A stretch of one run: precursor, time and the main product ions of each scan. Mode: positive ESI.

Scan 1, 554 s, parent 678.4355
360.3509/12
361.3549/6
362.3579/8
363.3625/4
640.6289/16
641.6288/5
642.6318/5
643.6368/100
660.6585/2
661.6579/3

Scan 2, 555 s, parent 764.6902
100.1122/22
184.0722/10
317.1788/3
318.1843/3
369.3492/5
579.5360/9
679.6159/3
680.6208/5
681.6171/4
682.6275/42
704.6112/4
746.6791/3
747.7520/3
764.6895/100

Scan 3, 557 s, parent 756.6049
184.0719/1
337.2404/20
355.2511/6
397.2900/2
416.3077/1
696.5847/35
714.5916/1
756.6053/100

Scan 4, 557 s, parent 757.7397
100.1126/17
184.0720/8
337.2399/34
338.2434/27
355.2510/10
356.2537/7
397.2918/4
398.2940/2
416.3087/4
696.5852/7
697.5863/100
715.5912/2
755.1705/3
757.7419/59

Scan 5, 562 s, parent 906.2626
221.0834/3
281.0513/4
295.1029/1
341.0174/4
355.0699/13
359.0273/1
415.0367/1
429.0884/20
503.1067/2
577.1241/1
624.5061/1
680.6175/1
889.2344/1
906.2606/100

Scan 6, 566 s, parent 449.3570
59.0621/19
88.1119/3
449.3636/100

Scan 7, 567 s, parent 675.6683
360.3524/15
640.6275/100
675.6664/17

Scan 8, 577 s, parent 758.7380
184.0724/70
264.2677/16
280.2625/2
502.4972/10
758.7360/100

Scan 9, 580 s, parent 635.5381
267.1928/13
381.3459/1
561.5331/1
575.5165/3
575.5997/1
585.5949/2
599.6490/2
599.7994/1
603.5901/6
617.4111/1
617.6105/3
618.4379/2
618.6242/2
635.5371/100

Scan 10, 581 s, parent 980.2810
221.0835/4
281.0510/7
295.1018/1
299.0605/1
341.0177/4
355.0686/7
369.1224/1
415.0366/2
429.0884/13
503.1064/9
920.5635/1
963.2526/2
977.1258/1
980.2780/100

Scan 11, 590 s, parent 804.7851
413.2643/7
414.2680/7
505.4247/5
507.4406/7
522.5236/42
531.4395/6
533.4575/15
540.5347/11
547.4714/23
561.4851/17
563.5033/7
575.5030/90
786.7670/25
804.7798/100

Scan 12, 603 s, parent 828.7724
184.0725/1
544.5057/1
572.4788/1
768.6345/1
769.4740/2
793.5482/1
810.6874/1
810.7457/2
811.6812/6
828.7771/100

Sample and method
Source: Ovis aries
Dose: medium
Material: plasma
Treatment: gestational BPA
Project: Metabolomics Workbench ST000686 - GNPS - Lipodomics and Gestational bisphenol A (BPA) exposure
